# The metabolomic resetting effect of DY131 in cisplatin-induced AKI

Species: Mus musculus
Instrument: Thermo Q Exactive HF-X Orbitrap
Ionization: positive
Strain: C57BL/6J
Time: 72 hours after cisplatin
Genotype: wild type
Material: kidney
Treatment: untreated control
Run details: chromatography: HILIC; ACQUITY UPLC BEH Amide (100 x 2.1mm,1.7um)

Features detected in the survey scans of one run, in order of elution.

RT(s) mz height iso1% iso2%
475 438.8 1.5e4 - -
476 815.1 5.7e4 - -
476 212.2 3.9e4 - -
476 201.0 3.5e4 - -
476 416.9 2.8e4 - -
477 431.2 3.7e4 - -
478 192.0 3.0e5 7 -
478 631.1 1.4e5 - -
478 274.1 9.1e4 - -
478 372.1 3.0e4 - -
478 451.2 1.4e4 - -
479 198.1 1.3e5 - -
479 377.1 5.8e4 - -
479 483.0 5.5e4 - -
479 279.0 5.0e4 - -
479 209.2 4.3e4 - -
479 296.0 4.1e4 - -
479 302.9 3.9e4 - -
479 501.0 3.6e4 48 -
479 290.1 3.3e4 - -
479 203.0 1.5e4 - -
480 82.1 2.8e5 - -
480 242.0 8.0e4 - -
480 199.2 3.5e4 - -
480 270.2 1.5e4 - -
480 253.1 9.6e4 - -
480 450.0 7.1e4 - -
480 276.2 6.8e4 - -
480 280.2 1.8e4 - -
480 833.7 1.8e4 - -
481 679.1 1.7e5 - -
481 319.2 8.4e4 - -
481 119.1 4.2e4 - -
481 272.2 3.0e4 - -
481 419.3 2.6e4 - -
481 282.1 2.1e4 - -
482 362.0 1.5e5 - -
482 256.3 6.1e4 - -
482 569.1 3.9e4 - -
482 300.0 2.5e4 - -
482 202.1 2.1e4 - -
483 219.1 2.8e5 - -
483 208.2 2.8e5 - -
483 155.0 2.2e5 - -
483 346.1 1.8e5 - -
483 183.1 3.6e4 - -
484 364.1 2.4e5 12 -
484 164.0 1.8e5 - -
484 424.1 1.3e5 - -
484 305.0 8.9e4 - -
484 220.0 8.8e4 - -
484 367.0 8.5e4 - -
484 468.1 3.0e4 - -
484 323.2 2.0e4 - -
484 325.2 1.8e4 - -
484 244.2 1.3e4 - -
485 530.8 1.9e5 - -
485 261.2 8.4e4 - -
485 289.3 3.9e4 - -
485 187.1 3.9e4 - -
485 149.1 3.1e4 - -
485 285.1 2.5e4 - -
485 565.1 2.5e4 - -
485 177.1 2.3e4 - -
485 179.1 1.6e4 - -
486 444.0 4.7e4 - -
486 74.1 3.9e4 - -
486 281.1 3.0e4 - -
487 305.1 3.2e5 10 -
487 389.1 1.7e5 14 -
487 321.1 1.0e5 - -
487 138.0 8.1e4 - -
487 727.4 2.8e4 - -
487 328.2 2.6e4 - -
487 191.2 2.1e4 - -
487 253.1 1.5e4 - -
488 236.1 6.2e4 - -
488 856.1 4.0e4 - -
488 105.1 2.5e4 - -
488 303.0 2.3e4 - -
488 352.1 2.2e4 - -
488 476.1 2.0e4 - -
488 203.0 9.6e3 - -
489 320.1 4.3e4 - -
489 469.1 4.0e4 - -
490 292.1 1.2e5 - -
490 212.1 6.6e4 - -
490 159.1 3.7e4 - -
490 749.3 2.6e4 - -
490 332.2 1.8e4 - -
491 276.1 1.4e5 - -
491 227.0 6.7e4 - -
491 117.1 2.5e4 - -
492 291.1 2.7e5 - -
492 442.9 9.0e4 - -
492 278.1 8.5e4 - -
492 214.0 4.9e4 - -
492 199.2 3.3e4 - -
492 74.1 3.2e4 - -
492 177.1 3.1e4 - -
492 311.1 1.9e4 - -
493 309.2 1.5e4 - -
494 425.0 2.3e5 36 -
494 141.1 1.3e5 - -
494 272.1 9.9e4 - -
494 238.0 5.6e4 - -
494 209.2 5.2e4 - -
495 99.1 6.0e4 - -
495 370.1 5.9e4 - -
495 205.1 2.6e5 - -
496 184.8 3.3e5 - -
496 399.1 2.2e5 27 -
496 139.1 5.1e4 - -
497 183.4 3.5e5 - -
497 240.1 2.6e5 - -
498 166.0 3.4e5 - -
498 427.1 1.8e5 - -
498 140.0 1.7e5 - -
498 342.0 7.6e4 - -
498 441.0 7.5e4 - -
499 319.2 3.5e5 - -
499 304.1 3.5e5 - -
499 260.2 1.2e5 - -
499 451.1 6.2e4 - -
500 74.1 5.4e4 - -
501 340.0 1.3e5 - -
501 211.0 1.1e5 - -
501 209.2 4.6e4 - -
502 238.1 1.8e5 - -
502 198.1 4.7e4 - -
502 138.1 3.6e4 - -
502 149.1 3.6e4 - -
503 378.0 3.2e5 - -
503 289.2 6.7e4 - -
503 300.2 6.2e4 - -
503 207.0 3.0e4 - -
504 83.1 2.0e5 - -
504 274.2 1.7e5 - -
504 139.1 5.3e4 - -
504 572.1 3.8e4 - -
506 272.1 4.1e4 - -
506 290.1 3.3e4 - -
506 322.1 2.0e4 - -
507 508.0 1.6e5 - -
507 159.1 3.3e4 - -
507 173.1 1.9e4 - -
507 550.0 2.5e5 - -
507 460.0 3.6e4 - -
507 298.1 3.4e4 - -
507 457.0 1.8e4 - -
508 256.1 1.9e5 21 -
508 270.2 4.3e4 - -
508 196.1 3.3e4 - -
508 353.2 2.4e4 - -
509 254.0 1.3e5 - -
509 332.1 7.6e4 - -
509 284.2 3.1e4 - -
509 324.2 2.8e4 - -
509 119.1 2.6e4 - -
509 164.1 2.3e4 - -
510 425.0 1.4e5 - -
510 695.0 3.3e4 - -
510 414.2 2.4e4 - -
510 325.1 2.0e4 - -
511 265.1 2.2e5 11 -
511 276.2 5.4e4 - -
511 223.1 4.8e4 - -
511 209.2 4.4e4 - -
511 316.2 3.4e4 - -
511 368.1 3.0e4 - -
511 294.2 1.7e4 - -
512 485.1 1.1e5 - -
512 379.0 7.2e4 - -
512 744.1 6.2e4 - -
512 224.1 5.0e4 - -
512 281.1 3.9e4 - -
512 200.1 3.7e4 - -
512 580.0 2.6e4 - -
512 221.1 1.2e4 - -
513 217.1 2.7e4 - -
513 273.0 2.4e4 - -
513 321.0 1.6e4 - -
514 464.1 7.4e4 - -
514 295.2 1.7e4 - -
514 322.2 1.7e4 - -
514 215.1 1.5e4 - -
515 391.1 4.7e4 - -
515 197.1 1.3e4 - -
516 394.1 1.8e5 9 -
516 458.0 6.4e4 - -
516 412.1 3.6e4 - -
517 82.1 5.6e4 - -
517 159.1 4.1e4 - -
517 326.2 2.0e4 - -
518 363.1 1.2e5 - -
518 277.1 4.1e4 - -
518 271.1 1.6e4 - -
520 221.1 1.2e4 - -
521 153.1 8.8e4 - -
521 259.2 6.6e4 - -
